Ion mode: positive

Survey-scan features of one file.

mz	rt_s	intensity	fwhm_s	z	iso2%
659.612	975	7.9e1	7	-	-
663.457	975	6.3e1	20	-	-
419.328	975	5.8e1	7	-	-
653.648	975	5.8e1	5	-	-
611.165	975	5.6e1	5	-	-
409.351	975	5.4e1	9	-	-
704.547	975	4.2e1	4	-	-
398.364	975	3.9e1	4	-	-
610.607	976	1.4e2	4	1	-
643.199	976	1.4e2	2	-	-
633.147	976	1.0e2	3	-	-
644.200	976	1.0e2	4	-	-
391.291	976	9.9e1	6	-	-
514.418	976	9.7e1	7	-	-
460.374	976	8.5e1	5	-	-
663.640	976	7.0e1	5	-	-
368.309	976	6.2e1	12	-	-
619.431	976	5.1e1	4	-	-
403.297	976	4.3e1	8	-	-
486.493	976	4.1e1	8	-	-
141.987	976	3.4e1	3	-	-
584.501	976	1.4e2	4	-	-
371.102	976	1.3e2	4	-	-
454.366	976	1.3e2	5	-	-
505.441	976	1.2e2	7	-	-
481.435	976	1.1e2	4	-	-
690.666	976	9.6e1	14	-	-
688.648	976	9.2e1	15	-	-
746.551	976	8.9e1	11	-	-
639.648	976	5.7e1	11	-	-
389.275	976	5.3e1	4	-	-
392.305	976	5.2e1	8	-	-
612.171	976	5.0e1	5	-	-
759.587	976	3.4e1	4	-	-
697.436	977	1.6e2	5	1	-
619.582	977	1.4e2	6	-	-
642.570	977	1.4e2	8	-	-
674.631	977	1.1e2	6	-	-
583.586	977	1.1e2	8	-	-
448.382	977	8.6e1	8	-	-
686.636	977	8.2e1	5	-	-
700.653	977	7.7e1	6	-	-
394.337	977	7.5e1	4	-	-
714.662	977	6.2e1	5	-	-
313.234	977	5.6e1	4	-	-
584.603	977	5.6e1	14	-	-
723.605	977	5.0e1	4	-	-
140.998	977	4.8e1	13	-	-
428.410	977	4.7e1	6	-	-
610.179	977	4.4e1	5	-	-
542.438	977	1.6e2	22	-	-
410.350	977	1.6e2	25	-	-
645.581	977	1.0e2	8	-	-
366.318	977	9.8e1	3	-	-
475.394	977	9.7e1	5	-	-
470.458	977	9.0e1	4	-	-
488.410	977	8.9e1	3	-	-
515.425	977	8.8e1	12	-	-
686.511	977	7.5e1	3	-	-
485.486	977	5.1e1	3	-	-
528.548	977	4.8e1	5	-	-
493.443	978	1.4e2	16	-	-
601.532	978	1.3e2	6	-	-
487.380	978	1.2e2	10	-	-
658.609	978	1.0e2	7	-	-
678.671	978	9.8e1	3	-	-
486.391	978	8.3e1	13	-	-
649.625	978	6.9e1	4	-	-
639.526	978	6.9e1	6	-	-
431.323	978	5.6e1	8	-	-
539.419	978	5.1e1	5	-	-
405.323	978	4.3e1	6	-	-
531.439	978	1.5e2	10	-	-
517.430	978	1.3e2	17	-	-
585.495	978	1.1e2	5	-	-
501.407	978	8.7e1	4	-	-
349.287	978	5.5e1	10	-	-
378.307	978	4.0e1	4	-	-
414.393	978	3.7e1	6	-	-
664.646	979	1.2e2	4	-	-
439.388	979	1.0e2	18	-	-
425.366	979	9.3e1	5	-	-
790.569	979	7.8e1	20	-	-
583.474	979	7.0e1	6	-	-
964.703	979	6.5e1	6	-	-
500.508	979	6.0e1	16	-	-
621.266	979	5.9e1	3	-	-
291.249	979	5.0e1	6	-	-
675.653	979	4.4e1	5	-	-
1212.536	979	1.5e2	3	-	-
529.422	979	1.5e2	16	-	-
612.521	979	1.2e2	3	-	-
671.257	979	7.8e1	3	-	-
688.663	979	7.7e1	4	-	-
597.599	979	7.0e1	6	-	-
645.230	979	6.6e1	3	-	-
528.541	979	6.6e1	9	-	-
638.265	979	5.8e1	3	-	-
673.270	979	5.1e1	3	-	-
678.253	979	4.9e1	8	-	-
624.282	979	4.7e1	3	-	-
624.628	980	1.2e2	4	-	-
488.402	980	8.5e1	3	-	-
542.558	980	8.0e1	15	-	-
622.272	980	8.0e1	4	-	-
103.959	980	5.8e1	55	-	-
398.358	980	4.6e1	4	-	-
413.278	980	4.1e1	6	-	-
489.407	980	1.1e2	3	-	-
659.512	980	8.6e1	4	-	-
394.342	980	7.0e1	3	-	-
669.581	980	6.7e1	3	-	-
710.618	980	6.3e1	6	-	-
395.340	980	3.8e1	3	-	-
920.670	981	1.4e2	6	1	-
603.551	981	1.3e2	5	-	-
507.462	981	1.3e2	7	-	-
700.530	981	7.1e1	5	-	-
629.569	981	7.0e1	5	-	-
354.286	981	6.6e1	6	-	-
677.663	981	6.4e1	3	-	-
393.309	981	6.3e1	3	-	-
679.662	981	5.8e1	6	-	-
381.321	981	5.5e1	5	-	-
511.490	981	1.5e2	10	-	-
446.352	981	7.6e1	7	-	-
554.438	981	6.5e1	3	-	-
474.402	981	6.2e1	6	-	-
922.692	981	4.2e1	5	-	-
455.393	982	1.3e2	5	-	-
940.577	982	1.2e2	4	1	-
613.522	982	1.1e2	5	-	-
543.448	982	1.1e2	4	-	-
673.645	982	5.7e1	6	-	-
525.408	982	5.6e1	4	-	-
442.430	982	5.1e1	17	-	-
444.338	982	5.0e1	9	-	-
612.539	982	1.5e2	5	-	-
379.301	982	1.5e2	38	-	-
860.475	982	1.3e2	4	1	-
569.574	982	1.2e2	51	-	-
451.388	982	1.2e2	21	-	-
672.620	982	1.1e2	9	-	-
970.588	982	1.0e2	4	1	-
820.457	982	1.0e2	4	-	-
633.597	982	9.8e1	3	-	-
854.467	982	9.3e1	5	-	-
905.467	982	9.1e1	4	-	-
925.620	982	8.4e1	5	-	-
456.437	982	8.2e1	7	-	-
556.567	982	7.6e1	6	-	-
934.522	982	7.3e1	3	-	-
894.484	982	7.2e1	3	-	-
704.685	982	6.8e1	11	-	-
419.339	982	6.2e1	10	-	-
825.418	982	5.2e1	2	-	-
727.610	982	4.5e1	5	-	-
881.602	983	1.4e2	6	-	-
557.450	983	1.2e2	7	-	-
610.613	983	1.2e2	10	1	-
447.358	983	1.2e2	15	-	-
617.570	983	1.1e2	7	-	-
663.621	983	9.8e1	3	-	-
746.546	983	8.0e1	6	-	-
675.640	983	6.4e1	7	-	-
897.571	983	5.5e1	5	-	-
996.608	983	5.4e1	3	-	-
470.363	983	4.3e1	2	-	-
598.525	983	1.4e2	8	-	-
645.586	983	1.0e2	7	-	-
497.478	983	9.9e1	4	-	-
690.665	983	8.7e1	3	-	-
597.496	983	8.6e1	5	-	-
712.621	983	8.2e1	4	-	-
367.308	983	8.0e1	7	-	-
637.534	983	7.3e1	4	-	-
685.514	983	6.5e1	4	-	-
659.616	983	6.3e1	8	-	-
409.351	983	6.0e1	3	-	-
660.487	983	5.8e1	12	-	-
553.429	983	5.6e1	6	-	-
486.498	983	4.0e1	5	-	-
589.537	984	1.4e2	3	-	-
670.583	984	1.3e2	15	-	-
503.420	984	1.2e2	16	-	-
583.582	984	1.1e2	4	-	-
473.369	984	1.0e2	4	-	-
184.988	984	9.5e1	15	-	-
422.368	984	9.0e1	9	-	-
637.635	984	7.2e1	5	-	-
533.370	984	6.0e1	5	-	-
381.314	984	5.4e1	5	-	-
431.330	984	5.0e1	3	-	-
282.279	984	4.3e1	4	-	-
837.573	984	1.6e2	5	-	-
477.401	984	1.2e2	5	-	-
425.373	984	9.8e1	8	-	-
366.312	984	9.7e1	9	-	-
460.372	984	7.3e1	10	-	-
397.345	984	6.5e1	3	-	-
